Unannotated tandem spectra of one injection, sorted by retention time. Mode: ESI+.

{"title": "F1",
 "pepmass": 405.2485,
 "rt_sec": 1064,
 "moz": [196.1074, 293.1340, 129.9832, 142.0585, 134.9981, 156.0717, 403.2836, 336.2402, 218.0910, 403.2016, 182.0410, 191.1038, 132.9869, 173.1338, 314.3327, 357.3074, 243.0810, 159.0750],
 "y": [100, 68, 60, 44, 39, 36, 33, 27, 23, 23, 23, 22, 22, 19, 19, 19, 18, 18]}

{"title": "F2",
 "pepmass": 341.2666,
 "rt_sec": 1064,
 "moz": [341.2639, 129.9822, 186.9308, 207.0179, 118.9783, 113.1091, 188.9899, 233.0439, 295.1350, 140.1153, 177.0143, 133.0939, 156.0527, 198.9531, 168.1129, 95.0864, 100.0709, 255.2242],
 "y": [100, 15, 12, 11, 9, 8, 8, 8, 7, 7, 7, 7, 7, 7, 6, 6, 6, 6]}

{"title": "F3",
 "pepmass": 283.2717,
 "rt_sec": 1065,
 "moz": [97.1003, 95.0850, 97.0640, 100.0770, 107.0863, 111.0823, 149.1333, 125.0941, 109.1035, 135.1145, 114.1301, 128.1084, 162.9020, 121.1049, 139.1089, 111.1123, 98.0634, 114.0927],
 "y": [100, 57, 57, 52, 43, 29, 21, 20, 16, 15, 14, 14, 14, 11, 11, 11, 10, 9]}

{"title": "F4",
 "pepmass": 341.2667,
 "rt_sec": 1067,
 "moz": [341.2645, 129.9820, 232.9709, 232.0865, 97.1011, 118.9721, 186.2382, 169.0868, 100.0854, 108.0862, 128.1477, 297.3292, 339.1732, 107.9629, 213.1967, 135.0061, 203.0597, 322.3323],
 "y": [100, 20, 16, 14, 14, 12, 12, 11, 11, 11, 11, 11, 11, 10, 10, 9, 9, 9]}

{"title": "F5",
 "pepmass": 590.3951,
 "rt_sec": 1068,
 "moz": [590.4020, 226.9453, 318.2460, 320.2449, 588.3780, 588.5507, 265.9629, 398.8286, 491.7406, 481.2151, 414.0079, 318.2870, 418.0781, 330.8445, 408.0062, 547.2863, 571.4305, 316.9928],
 "y": [100, 17, 11, 9, 8, 6, 6, 5, 5, 5, 4, 4, 4, 4, 4, 4, 4, 4]}

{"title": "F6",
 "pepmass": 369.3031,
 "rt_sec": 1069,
 "moz": [369.3027, 129.9849, 232.0918, 283.2655, 324.3289, 232.9791, 325.3474, 232.1213, 155.0090, 188.9843, 193.0517, 333.2508, 158.0935, 157.9874, 225.9706, 226.1286, 264.1708, 296.2158],
 "y": [100, 43, 36, 32, 31, 14, 13, 11, 9, 9, 9, 8, 8, 7, 7, 7, 7, 7]}

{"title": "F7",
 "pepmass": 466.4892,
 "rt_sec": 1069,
 "moz": [464.3073, 129.9864, 265.9573, 197.9718, 323.1198, 193.0518, 332.2277, 357.1629, 425.2109, 170.1221, 191.0773, 210.9906, 170.9575, 232.0851, 197.0513, 364.3180, 232.9772, 196.9765],
 "y": [100, 92, 28, 27, 20, 19, 19, 16, 16, 15, 15, 14, 14, 14, 14, 13, 13, 12]}

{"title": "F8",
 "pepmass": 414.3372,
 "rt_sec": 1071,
 "moz": [129.9861, 213.0142, 112.0737, 232.0987, 346.1931, 283.2641, 194.9548, 170.9646, 239.0328, 318.9953, 345.2271, 177.1610, 348.2915, 372.1654, 302.2166, 306.2425, 153.0669, 327.9395],
 "y": [100, 59, 48, 42, 42, 41, 37, 37, 32, 31, 31, 29, 29, 29, 28, 28, 28, 28]}

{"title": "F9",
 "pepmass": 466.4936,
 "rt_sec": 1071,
 "moz": [466.4952, 464.2989, 129.9874, 156.9872, 265.9586, 158.9607, 464.3939, 226.9497, 197.9757, 332.2222, 242.2542, 334.2459, 359.2160, 464.4294, 421.2621, 298.3049, 133.0796, 232.0974],
 "y": [100, 21, 18, 8, 6, 6, 5, 5, 4, 4, 4, 4, 4, 4, 3, 3, 3, 3]}

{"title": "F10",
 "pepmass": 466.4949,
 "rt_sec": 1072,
 "moz": [466.4990, 464.3009, 129.9862, 242.2506, 197.9734, 158.9601, 298.3196, 265.9650, 464.3862, 261.8877, 191.0162, 426.4661, 135.1129, 238.2109, 151.0257, 195.1175, 351.1703, 163.1574],
 "y": [100, 19, 18, 6, 5, 5, 5, 5, 5, 4, 4, 4, 4, 4, 4, 4, 4, 3]}

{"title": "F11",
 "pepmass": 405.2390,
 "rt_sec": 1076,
 "moz": [293.1312, 135.0043, 196.1131, 132.9850, 171.0610, 336.2756, 359.2644, 232.0971, 142.0623, 118.9671, 119.0837, 331.2023, 172.1159, 293.1832, 232.9810, 199.0954, 226.9559, 127.0354],
 "y": [100, 88, 76, 75, 67, 40, 39, 35, 31, 31, 30, 27, 27, 26, 25, 25, 24, 22]}

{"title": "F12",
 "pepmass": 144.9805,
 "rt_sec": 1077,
 "moz": [121.9655, 131.9610, 123.9642, 133.9602, 103.9546, 105.9526, 137.9781, 135.9799, 132.9665, 122.9827, 132.0827, 128.9620, 115.0571, 133.8652, 136.9745],
 "y": [100, 85, 43, 35, 29, 18, 9, 4, 4, 3, 3, 2, 2, 2, 2]}

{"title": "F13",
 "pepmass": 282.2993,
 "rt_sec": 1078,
 "moz": [97.1003, 95.0867, 107.0848, 114.0892, 121.0989, 97.0646, 109.0995, 123.1165, 111.0788, 100.0732, 100.1144, 111.1170, 240.2626, 135.1177, 128.1087, 125.0991, 96.0846, 110.1035],
 "y": [100, 100, 89, 73, 73, 71, 52, 50, 42, 41, 38, 36, 31, 30, 28, 28, 19, 18]}

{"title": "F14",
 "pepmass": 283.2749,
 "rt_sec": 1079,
 "moz": [97.1005, 100.0740, 95.0851, 121.1004, 97.0643, 240.2675, 111.1154, 135.1152, 107.0868, 109.0973, 125.0926, 114.0938, 102.0899, 123.1185, 128.1069, 111.0809, 112.0804, 139.1127],
 "y": [100, 81, 71, 65, 48, 34, 31, 30, 29, 24, 23, 20, 19, 18, 18, 14, 14, 13]}

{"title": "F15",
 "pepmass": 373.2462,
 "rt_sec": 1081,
 "moz": [129.9872, 283.2674, 371.2865, 151.9733, 284.2700, 236.1256, 170.9644, 174.0948, 106.0684, 132.9856, 284.2967, 156.9812, 256.2501, 197.9794, 285.2750, 288.1497, 302.1602, 196.1010],
 "y": [100, 46, 22, 14, 14, 13, 13, 11, 10, 10, 10, 10, 10, 10, 9, 9, 9, 8]}

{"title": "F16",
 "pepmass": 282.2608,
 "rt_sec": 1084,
 "moz": [95.0849, 97.1001, 97.0659, 100.0743, 111.0778, 114.0903, 109.1001, 107.0864, 240.2663, 121.1048, 135.1176, 119.0822, 125.0955, 149.1315, 128.1023, 123.1163, 101.0784, 134.0957],
 "y": [100, 98, 52, 49, 48, 47, 42, 32, 31, 30, 30, 26, 19, 18, 16, 16, 14, 12]}

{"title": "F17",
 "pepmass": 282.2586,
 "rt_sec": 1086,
 "moz": [95.0866, 97.1007, 97.0638, 107.0856, 100.0756, 111.0792, 111.1152, 114.0911, 109.1021, 123.1185, 121.1014, 125.0945, 137.1311, 110.0992, 102.0883, 128.1048, 98.0681, 100.1148],
 "y": [100, 90, 75, 62, 62, 56, 33, 27, 27, 25, 23, 22, 21, 17, 15, 15, 15, 14]}

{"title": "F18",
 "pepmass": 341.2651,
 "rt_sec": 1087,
 "moz": [341.2631, 134.9995, 95.0903, 137.1350, 226.0265, 207.0009, 186.2303, 195.1094, 165.1634, 161.0172, 311.1552, 133.0994, 271.1151, 120.9854, 109.1020, 140.1316, 158.1217, 255.2312],
 "y": [100, 23, 16, 12, 12, 10, 10, 10, 9, 9, 9, 9, 9, 8, 8, 8, 8, 7]}

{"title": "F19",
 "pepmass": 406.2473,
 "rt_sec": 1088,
 "moz": [135.0013, 293.1304, 142.0615, 196.1150, 171.0611, 359.2689, 336.2556, 233.0749, 199.0883, 132.9846, 119.0821, 98.0352, 232.0915, 155.0676, 390.2933, 112.0500, 334.1828, 390.2179],
 "y": [100, 84, 67, 39, 34, 30, 28, 28, 27, 26, 25, 24, 22, 21, 21, 20, 19, 19]}

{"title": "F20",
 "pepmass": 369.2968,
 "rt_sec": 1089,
 "moz": [369.2919, 129.9846, 324.3240, 283.2674, 232.0953, 233.1001, 232.9780, 325.3390, 252.2211, 235.1971, 201.0664, 235.0977, 188.9913, 224.1501, 118.9914, 204.0822, 158.0935, 233.0462],
 "y": [100, 47, 36, 33, 31, 23, 20, 18, 12, 12, 12, 11, 11, 11, 11, 10, 10, 10]}

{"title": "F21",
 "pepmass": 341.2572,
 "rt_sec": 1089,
 "moz": [341.2607, 134.9995, 232.0952, 97.0632, 135.1188, 199.0714, 128.1443, 109.1016, 233.0771, 156.1471, 114.0858, 232.9727, 255.0180, 133.1030, 137.0976, 148.0138, 148.1247, 177.1663],
 "y": [100, 33, 12, 10, 10, 10, 9, 9, 9, 8, 8, 8, 8, 7, 7, 7, 7, 7]}

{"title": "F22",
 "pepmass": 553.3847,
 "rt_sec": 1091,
 "moz": [313.1782, 551.3464, 551.6402, 551.3830, 550.6411, 158.9627, 551.6906, 314.1757, 129.9822, 135.0053, 328.8491, 314.2157, 174.0083, 285.0643, 551.5018, 132.9867, 539.8365, 360.9955],
 "y": [100, 85, 72, 42, 39, 31, 29, 28, 28, 24, 19, 19, 17, 16, 16, 16, 15, 15]}

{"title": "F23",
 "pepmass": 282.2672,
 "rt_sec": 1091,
 "moz": [95.0853, 100.0743, 107.0840, 97.0991, 111.0782, 135.1169, 114.0902, 97.0660, 240.2759, 111.1209, 110.0994, 100.1127, 149.1325, 98.1005, 105.0674, 109.0985, 128.1046, 96.0857],
 "y": [100, 80, 65, 62, 41, 31, 27, 27, 24, 23, 22, 21, 20, 19, 16, 14, 14, 14]}

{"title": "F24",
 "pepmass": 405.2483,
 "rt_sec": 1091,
 "moz": [135.0009, 293.1385, 119.0853, 196.1072, 196.1247, 142.0562, 98.0365, 336.2514, 171.0583, 232.0900, 359.2781, 197.1207, 390.2111, 331.2003, 204.0757, 403.2192, 132.9827, 177.1006],
 "y": [100, 45, 37, 37, 35, 27, 26, 25, 23, 21, 20, 19, 19, 19, 18, 17, 16, 16]}

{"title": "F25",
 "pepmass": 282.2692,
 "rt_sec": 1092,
 "moz": [95.0861, 97.1005, 100.0762, 97.0646, 135.1152, 121.1012, 109.1004, 114.0894, 107.0857, 111.0786, 102.0908, 110.1044, 123.1167, 111.1181, 240.2710, 100.1109, 128.1061, 125.0967],
 "y": [100, 97, 54, 52, 45, 44, 43, 38, 32, 31, 27, 24, 20, 18, 17, 16, 16, 15]}

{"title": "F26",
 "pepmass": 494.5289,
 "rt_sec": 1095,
 "moz": [494.5246, 320.2488, 318.2325, 142.0559, 363.7835, 408.7850, 357.1488, 318.8135, 318.7845, 200.0996],
 "y": [100, 11, 10, 9, 5, 5, 5, 4, 4, 4]}

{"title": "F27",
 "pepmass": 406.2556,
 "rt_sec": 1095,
 "moz": [406.2583, 135.0020, 196.1114, 293.1314, 293.1630, 132.9847, 336.2500, 155.0665, 119.0858, 142.0581, 171.0565, 232.0937, 112.0464, 232.9842, 98.0331, 138.0523, 294.1324, 390.2108],
 "y": [100, 16, 13, 10, 6, 5, 5, 3, 3, 3, 3, 3, 2, 2, 2, 2, 2, 2]}

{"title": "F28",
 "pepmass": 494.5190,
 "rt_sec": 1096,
 "moz": [320.2553, 318.8030, 270.2779, 200.1065, 142.0622, 242.2483, 171.0648, 158.9632, 492.2687, 381.1801, 359.2130],
 "y": [100, 77, 50, 49, 43, 42, 36, 35, 34, 33, 33]}

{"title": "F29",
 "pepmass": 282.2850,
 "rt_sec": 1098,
 "moz": [95.0851, 97.1025, 107.0853, 100.0757, 97.0629, 114.0891, 109.1020, 135.1156, 111.0784, 121.0999, 125.0954, 105.0691, 111.1184, 96.0794, 238.2482, 119.0859, 240.2816, 127.0988],
 "y": [100, 68, 46, 42, 30, 29, 24, 22, 21, 20, 19, 16, 16, 14, 14, 13, 10, 8]}

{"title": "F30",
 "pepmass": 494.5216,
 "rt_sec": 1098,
 "moz": [318.7928, 318.2420, 142.0576, 320.2523, 134.9995],
 "y": [100, 49, 47, 47, 40]}

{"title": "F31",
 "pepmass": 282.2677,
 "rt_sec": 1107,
 "moz": [97.1020, 247.2427, 111.1163, 114.0914, 135.1146, 95.0858, 265.2515, 149.1316, 100.0760, 107.0857, 139.1104, 125.0945, 111.0792, 128.1055, 142.1201, 109.0999, 163.1452, 125.1321],
 "y": [100, 64, 61, 51, 48, 46, 46, 37, 33, 27, 27, 27, 25, 25, 24, 24, 21, 21]}

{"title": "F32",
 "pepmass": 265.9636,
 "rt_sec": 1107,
 "moz": [129.9859, 228.2334, 126.9701, 123.9630, 97.0706, 116.9825, 135.9713, 127.9761, 144.0538, 156.0529, 123.8861, 218.1147, 97.0978, 125.0948, 100.9525, 112.1126, 117.9567, 190.1820],
 "y": [100, 13, 12, 8, 8, 8, 8, 7, 7, 6, 6, 6, 5, 5, 5, 5, 5, 5]}

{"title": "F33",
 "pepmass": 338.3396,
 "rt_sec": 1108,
 "moz": [135.0034, 97.1006, 132.9860, 95.0847, 219.1724, 97.0654, 159.0708, 114.0913, 100.0752, 123.1129, 109.1102, 98.1057, 125.0949, 111.1175, 109.0976, 232.0957, 121.1012, 153.1324],
 "y": [100, 52, 47, 44, 33, 32, 30, 27, 25, 25, 22, 22, 22, 20, 19, 19, 19, 18]}

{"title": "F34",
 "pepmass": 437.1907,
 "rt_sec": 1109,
 "moz": [437.1923, 232.0894, 435.2087, 232.9787, 135.0021, 303.1182, 237.0680, 241.0943, 170.0432, 162.9919, 288.1057, 405.2711, 120.9908, 123.1164, 319.1633, 375.2373, 250.9844, 305.1007],
 "y": [100, 9, 5, 5, 5, 5, 4, 4, 4, 4, 4, 4, 4, 4, 4, 4, 3, 3]}

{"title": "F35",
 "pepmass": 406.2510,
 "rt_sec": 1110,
 "moz": [135.0039, 293.1339, 196.1108, 132.9857, 171.0610, 232.0927, 390.2251, 142.0584, 119.0863, 189.0836, 294.1473, 112.0484, 129.9849, 155.0649, 159.0749, 126.9736, 232.9771, 200.1089],
 "y": [100, 76, 48, 25, 21, 19, 19, 18, 17, 15, 15, 13, 12, 12, 10, 10, 10, 10]}

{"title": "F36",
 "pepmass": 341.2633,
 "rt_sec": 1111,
 "moz": [341.2648, 135.0027, 97.1013, 100.0735, 188.9935, 95.0851, 120.9877, 339.1322, 129.9891, 159.0016, 296.2916, 113.0751, 98.0712, 112.1185, 243.0164, 298.2733, 253.0664, 184.2059],
 "y": [100, 19, 7, 7, 7, 5, 5, 5, 5, 5, 5, 5, 5, 5, 4, 4, 4, 4]}

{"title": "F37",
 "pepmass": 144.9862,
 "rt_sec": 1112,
 "moz": [121.9660, 131.9622, 123.9634, 103.9534, 133.9595, 105.9530, 135.9818, 118.9799, 108.9604, 131.9974, 132.9595, 137.9785],
 "y": [100, 66, 38, 38, 23, 22, 8, 3, 3, 3, 3, 2]}

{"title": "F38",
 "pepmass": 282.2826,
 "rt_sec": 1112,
 "moz": [95.0865, 97.1008, 107.0837, 97.0651, 109.1007, 100.0764, 121.1011, 102.0884, 114.0905, 111.0766, 124.1099, 122.1051, 139.1159, 135.1174, 96.0895, 123.1168, 105.0681, 111.1168],
 "y": [100, 72, 56, 49, 48, 27, 24, 20, 19, 18, 17, 15, 15, 15, 14, 13, 13, 13]}

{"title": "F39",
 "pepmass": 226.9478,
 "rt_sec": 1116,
 "moz": [126.9665, 116.9714, 117.9777, 127.9727, 118.9736, 128.9581, 129.9655, 98.9628, 119.9743, 125.0771, 116.9490, 172.9858, 101.9669, 100.9568, 99.9644, 162.9875, 97.9358, 102.9562],
 "y": [100, 83, 60, 49, 34, 33, 31, 30, 28, 27, 26, 23, 22, 21, 20, 20, 17, 16]}

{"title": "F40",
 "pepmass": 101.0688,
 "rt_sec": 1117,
 "moz": [98.0035, 97.5067, 97.9558],
 "y": [100, 85, 51]}

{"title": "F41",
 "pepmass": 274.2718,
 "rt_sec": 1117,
 "moz": [274.2700, 106.0855, 256.2589, 102.0909, 257.2672, 230.2491, 193.0042, 106.1116, 230.1467, 231.1331, 100.0800, 244.1168, 119.9866, 247.0258, 116.9733, 103.0977, 211.9994, 107.0902],
 "y": [100, 76, 54, 23, 16, 8, 7, 7, 7, 7, 7, 6, 6, 6, 5, 5, 5, 5]}

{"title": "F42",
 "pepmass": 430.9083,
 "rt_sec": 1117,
 "moz": [429.3126, 311.2861, 158.9575, 315.1893, 326.7959, 226.9570, 283.2793, 320.7919, 224.9026, 171.8659, 411.1516, 190.8698, 239.0460, 244.0549, 225.8843, 295.8997, 312.2986, 245.8957],
 "y": [100, 36, 11, 9, 9, 7, 7, 7, 6, 6, 6, 6, 6, 6, 5, 5, 5, 5]}

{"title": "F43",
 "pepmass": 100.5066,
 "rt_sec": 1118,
 "moz": [97.0083, 98.9603, 96.0066, 95.9503, 98.0050, 95.0107, 97.9490],
 "y": [100, 87, 59, 46, 43, 34, 22]}

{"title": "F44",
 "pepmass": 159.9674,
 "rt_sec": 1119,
 "moz": [97.9671, 113.9614, 128.9358, 95.9687, 146.0851, 126.9684, 136.9498, 108.9598, 138.9846, 99.9498, 127.9785, 102.9293, 128.9602, 112.9657, 106.9595, 96.9691, 107.9423, 129.9501],
 "y": [100, 27, 22, 12, 10, 9, 9, 8, 8, 8, 8, 7, 7, 6, 6, 6, 6, 6]}

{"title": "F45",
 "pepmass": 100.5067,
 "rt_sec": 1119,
 "moz": [98.9605, 95.9540, 97.9514, 97.9329, 96.9557, 97.9683],
 "y": [100, 94, 63, 47, 42, 41]}

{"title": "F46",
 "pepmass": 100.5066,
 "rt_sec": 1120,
 "moz": [96.0097, 98.9604, 95.9509, 97.0114, 98.0085, 97.9550, 96.9610],
 "y": [100, 71, 29, 9, 9, 9, 9]}

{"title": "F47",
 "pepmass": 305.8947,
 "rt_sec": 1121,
 "moz": [173.8656, 190.8707, 177.8622, 111.8675, 129.8761, 113.9623, 201.8579, 189.8745, 200.8741, 172.8592, 191.8757, 113.8682, 180.8862, 141.9582, 226.8894, 246.8074, 145.8806, 246.8552],
 "y": [100, 41, 39, 39, 39, 36, 32, 31, 29, 27, 25, 24, 24, 23, 21, 21, 19, 19]}

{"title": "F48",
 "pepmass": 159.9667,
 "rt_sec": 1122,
 "moz": [113.9612, 97.9667, 100.9416, 117.9417, 128.9496, 116.9735, 148.9806, 115.9763, 130.9760, 126.9644, 112.9781, 118.9428, 95.9839, 102.9446, 96.9412, 124.9748, 114.9425, 119.0487],
 "y": [100, 93, 50, 26, 25, 23, 21, 19, 18, 17, 16, 16, 15, 15, 15, 14, 14, 14]}

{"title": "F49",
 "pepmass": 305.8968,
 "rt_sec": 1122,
 "moz": [173.8660, 129.8803, 172.8589, 208.8777, 190.8681, 145.8746, 113.9618, 111.8696, 177.8598, 180.8861, 143.8578, 253.8800, 163.8889, 161.8627, 235.8794, 188.8613, 174.9813, 179.8816],
 "y": [100, 64, 54, 39, 37, 32, 31, 29, 28, 26, 24, 23, 22, 22, 21, 20, 20, 20]}

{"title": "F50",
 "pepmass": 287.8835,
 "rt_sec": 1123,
 "moz": [190.8714, 172.8599, 200.8682, 208.8800, 226.8919, 201.8614, 199.8705, 189.8757, 171.8687, 191.8723, 188.8743, 128.8740, 156.8695, 206.9116, 179.8811, 180.8812, 162.8788, 228.8733],
 "y": [100, 50, 47, 32, 26, 20, 17, 15, 15, 14, 13, 12, 12, 11, 11, 11, 10, 10]}

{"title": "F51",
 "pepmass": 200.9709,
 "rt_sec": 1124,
 "moz": [128.9493, 113.9625, 114.9709, 117.9337, 96.9594, 96.9362, 106.9923, 135.9437, 131.9718, 124.9644, 112.1100, 115.9592, 116.9747, 116.9245, 97.9667, 107.9488, 100.9398, 115.9812],
 "y": [100, 95, 87, 71, 60, 54, 54, 54, 53, 51, 50, 48, 45, 37, 35, 30, 28, 27]}

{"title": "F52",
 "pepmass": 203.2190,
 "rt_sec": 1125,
 "moz": [112.1099, 96.9368, 115.9595, 133.9723, 131.9719, 97.9730, 115.9801, 114.9683, 128.9502, 101.0568, 99.9340, 141.9627, 100.9420, 138.9787, 97.9336, 129.0982, 133.0224, 155.9748],
 "y": [100, 68, 51, 46, 35, 33, 31, 27, 24, 22, 18, 17, 16, 16, 15, 15, 15, 15]}

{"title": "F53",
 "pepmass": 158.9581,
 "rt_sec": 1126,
 "moz": [113.9627, 100.9425, 116.9772, 96.9662, 128.9487, 97.9712, 117.9402, 131.0567, 137.9639, 105.0435, 127.9882, 95.0455, 107.9455, 122.0150, 97.0599, 98.9606, 125.9623, 144.9309],
 "y": [100, 61, 37, 33, 26, 25, 25, 15, 14, 13, 13, 12, 12, 12, 11, 11, 11, 11]}

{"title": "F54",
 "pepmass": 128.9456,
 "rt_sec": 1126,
 "moz": [113.9639, 97.0085, 115.9629, 122.9627, 126.9699, 96.0079, 116.9706, 124.9642, 106.0148, 95.0106, 104.0162, 97.9982, 99.9467, 99.0077, 117.9611, 111.9689, 112.1148, 120.9657],
 "y": [100, 71, 52, 41, 37, 36, 32, 22, 16, 14, 13, 13, 11, 9, 9, 9, 9, 8]}

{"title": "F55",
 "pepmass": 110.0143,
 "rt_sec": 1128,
 "moz": [99.9472, 95.9529, 100.9442, 97.9513, 96.0085, 107.9459, 98.9605, 97.9306, 104.9629],
 "y": [100, 10, 8, 6, 5, 4, 4, 4, 3]}

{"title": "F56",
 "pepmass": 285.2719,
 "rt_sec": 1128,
 "moz": [190.8702, 208.8806, 172.8606, 200.8662, 156.8671, 113.9640, 188.8745, 110.0702, 226.8941, 128.8724, 189.8767, 162.8752, 199.8714, 218.8723, 171.8624, 170.8646, 206.8846, 173.8752],
 "y": [100, 84, 82, 68, 53, 36, 32, 32, 29, 25, 24, 24, 20, 19, 19, 18, 17, 17]}

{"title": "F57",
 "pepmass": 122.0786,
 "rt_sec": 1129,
 "moz": [99.9482, 109.9432, 100.9430, 97.9516, 113.9622, 107.9511, 104.9626, 95.9549, 111.9395],
 "y": [100, 54, 9, 8, 5, 4, 3, 3, 2]}

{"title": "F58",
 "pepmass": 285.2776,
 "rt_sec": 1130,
 "moz": [190.8715, 208.8814, 172.8632, 200.8664, 188.8737, 156.8649, 226.8905, 110.0716, 128.8706, 97.9680, 224.8933, 206.8828, 201.8616, 218.8821, 162.8761, 189.8799, 171.8592, 127.8613],
 "y": [100, 67, 49, 46, 30, 26, 26, 18, 15, 15, 14, 14, 13, 13, 13, 11, 11, 11]}

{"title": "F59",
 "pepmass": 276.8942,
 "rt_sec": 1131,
 "moz": [113.9627, 97.9679, 131.9723, 173.8677, 190.8735, 129.8783, 149.0190, 115.9623, 130.9751, 110.0673, 170.9113, 111.8677, 180.9137, 189.8783, 172.8621, 133.9644, 180.8881, 181.9178],
 "y": [100, 24, 16, 14, 14, 13, 13, 12, 10, 10, 10, 10, 9, 9, 9, 8, 8, 8]}

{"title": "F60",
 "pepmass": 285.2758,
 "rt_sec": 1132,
 "moz": [190.8722, 172.8568, 208.8833, 200.8649, 226.8945, 201.8616, 156.8699, 206.8848, 97.9689, 224.8896, 110.0700, 199.8673, 97.0938, 172.8879, 180.8855, 171.8603, 174.8827, 113.9610],
 "y": [100, 64, 56, 52, 27, 23, 23, 22, 19, 16, 16, 13, 13, 13, 12, 12, 11, 11]}

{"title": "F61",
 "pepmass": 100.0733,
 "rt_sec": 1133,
 "moz": [95.9522, 97.9314, 97.9719, 96.9984],
 "y": [100, 86, 43, 33]}

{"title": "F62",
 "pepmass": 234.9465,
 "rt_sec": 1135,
 "moz": [113.9623, 180.9103, 170.9133, 169.9146, 188.9267, 193.9310, 131.9714, 152.9023, 162.8982, 202.8775, 108.9576, 158.9673, 130.9763, 146.9762, 110.0692, 184.9261, 156.9675, 164.9863],
 "y": [100, 53, 51, 20, 18, 18, 17, 15, 15, 14, 13, 13, 12, 11, 11, 10, 10, 10]}

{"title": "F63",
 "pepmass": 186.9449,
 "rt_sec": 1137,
 "moz": [126.9658, 116.9698, 118.9642, 97.9674, 98.9610, 128.9622, 113.9623, 127.9739, 118.9432, 100.9574, 100.9299, 128.9395, 129.9708, 117.9775, 108.9549, 112.9564, 99.9661, 119.9762],
 "y": [100, 99, 52, 47, 34, 34, 25, 23, 20, 19, 17, 14, 12, 12, 12, 11, 8, 8]}

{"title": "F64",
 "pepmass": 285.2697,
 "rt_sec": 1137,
 "moz": [190.8709, 200.8683, 208.8836, 110.0705, 172.8612, 156.8669, 128.8696, 226.8943, 113.9638, 166.9785, 189.8779, 97.9674, 228.8738, 199.8759, 206.8805, 114.9446, 201.8642, 180.8854],
 "y": [100, 47, 34, 31, 30, 27, 23, 18, 14, 14, 14, 13, 13, 13, 13, 11, 11, 11]}

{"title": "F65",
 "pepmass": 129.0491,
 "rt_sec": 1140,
 "moz": [113.9628, 126.9654, 116.9714, 115.9622, 99.9474, 122.9620, 109.9427, 124.9655, 98.9600, 96.0078, 97.0077, 118.9664, 125.9588, 100.9416, 97.9526, 95.0103, 95.9515, 108.9167],
 "y": [100, 68, 65, 62, 39, 31, 30, 23, 20, 12, 12, 10, 10, 9, 8, 7, 5, 5]}

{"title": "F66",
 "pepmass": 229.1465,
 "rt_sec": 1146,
 "moz": [97.9677, 118.9420, 118.9673, 128.9610, 128.9383, 113.9629, 119.9739, 100.9334, 131.9706, 124.9668, 117.9357, 114.9682, 141.9575, 101.9645, 145.9327, 130.9563, 101.0612, 129.9717],
 "y": [100, 83, 66, 61, 52, 51, 46, 44, 32, 31, 27, 26, 22, 22, 20, 20, 19, 19]}

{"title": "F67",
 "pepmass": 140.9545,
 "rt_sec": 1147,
 "moz": [97.9692, 113.9627, 118.9403, 128.9369, 99.9428, 98.9834, 100.9358, 122.9641, 95.9775, 137.9470, 95.0455, 136.9502, 116.9674, 115.9736, 117.9431, 128.9589, 111.9688, 98.9620],
 "y": [100, 84, 62, 33, 26, 23, 23, 19, 16, 16, 15, 15, 15, 14, 14, 13, 13, 12]}

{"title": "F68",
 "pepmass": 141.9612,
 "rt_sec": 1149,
 "moz": [97.9668, 118.9417, 131.9737, 113.9623, 128.9445, 98.9540, 100.9277, 127.9769, 98.9849, 124.0125, 112.0226, 100.9467, 117.9461, 99.9424, 122.9651, 96.0075, 116.9681, 109.9457],
 "y": [100, 62, 44, 38, 31, 28, 23, 21, 17, 16, 15, 15, 15, 14, 14, 13, 12, 12]}

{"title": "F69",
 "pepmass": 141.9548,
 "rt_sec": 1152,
 "moz": [97.9692, 118.9432, 113.9605, 128.9376, 122.9633, 121.9655, 98.9862, 100.9393, 131.9727, 116.9721, 130.9610, 99.9327, 109.9457, 136.9504, 124.9618, 127.9698, 114.9685, 97.0067],
 "y": [100, 46, 40, 36, 24, 22, 20, 19, 17, 13, 11, 10, 10, 10, 8, 8, 7, 7]}

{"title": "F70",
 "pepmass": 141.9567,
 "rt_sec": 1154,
 "moz": [113.9610, 97.9671, 118.9411, 131.9749, 122.9607, 136.9510, 128.9353, 126.9660, 127.9354, 104.9641, 114.9675, 100.9343, 127.9766, 96.0091, 130.0451, 117.9601, 96.0578, 101.0211],
 "y": [100, 77, 63, 35, 34, 22, 22, 20, 20, 19, 18, 17, 17, 15, 14, 13, 13, 13]}

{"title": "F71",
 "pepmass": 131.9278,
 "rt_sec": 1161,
 "moz": [97.0080, 113.9639, 115.9616, 116.9708, 96.0070, 127.9778, 126.9638, 108.9654, 111.9671, 118.9767, 97.9527, 125.9596, 114.9671, 124.9623, 110.9537, 128.9578, 111.0248, 103.0159],
 "y": [100, 66, 55, 32, 32, 31, 28, 28, 17, 17, 16, 15, 14, 14, 13, 12, 11, 11]}

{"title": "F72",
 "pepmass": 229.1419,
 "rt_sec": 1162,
 "moz": [97.9679, 118.9425, 113.9630, 128.9607, 118.9675, 128.9380, 100.9309, 114.9706, 129.9694, 117.9340, 119.9725, 135.9408, 117.9620, 126.9594, 141.9539, 100.9510, 105.9305, 116.9699],
 "y": [100, 65, 62, 61, 56, 51, 43, 30, 26, 25, 25, 23, 21, 18, 18, 17, 17, 17]}

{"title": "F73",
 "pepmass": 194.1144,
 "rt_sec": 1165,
 "moz": [107.0474, 135.0416, 162.8964, 108.0529, 152.9059, 136.0423, 126.9738, 180.9120, 113.9484, 130.8982, 111.0041, 123.9621, 170.9062, 131.0737, 102.9997, 95.0576, 190.9243, 148.9762],
 "y": [100, 41, 14, 14, 11, 8, 7, 7, 6, 6, 6, 6, 5, 5, 5, 5, 5, 5]}

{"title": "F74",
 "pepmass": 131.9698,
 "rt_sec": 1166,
 "moz": [113.9634, 97.0082, 98.0046, 96.0079, 131.9710, 115.9619, 106.0134, 126.9657, 122.9609, 116.9708, 97.9687, 104.0173, 118.9657, 99.0119, 105.0166, 117.9579, 127.9789, 114.9586],
 "y": [100, 57, 39, 37, 35, 29, 25, 21, 20, 18, 16, 16, 14, 13, 12, 12, 12, 11]}

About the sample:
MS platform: compact
Study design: Wild type and laeA regulator mutant Penicillium solitum were grown on cheese curd agar and extracted with acetonitrile. The design compares the secondary metabolite profiles of the mutant with wild type, with an uninoculated agar control.
Preparation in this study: Cultures grown on Cheese Curd Agar, extracted with acetonitrile, analysed by LC-MS/MS on a Bruker compact instrument.
Method: LC-MS/MS, Bruker compact
Run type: medium control
Extract: acetonitrile
Medium: Cheese Curd Agar
Study: 20200304 WT laeA P.solitum extracts
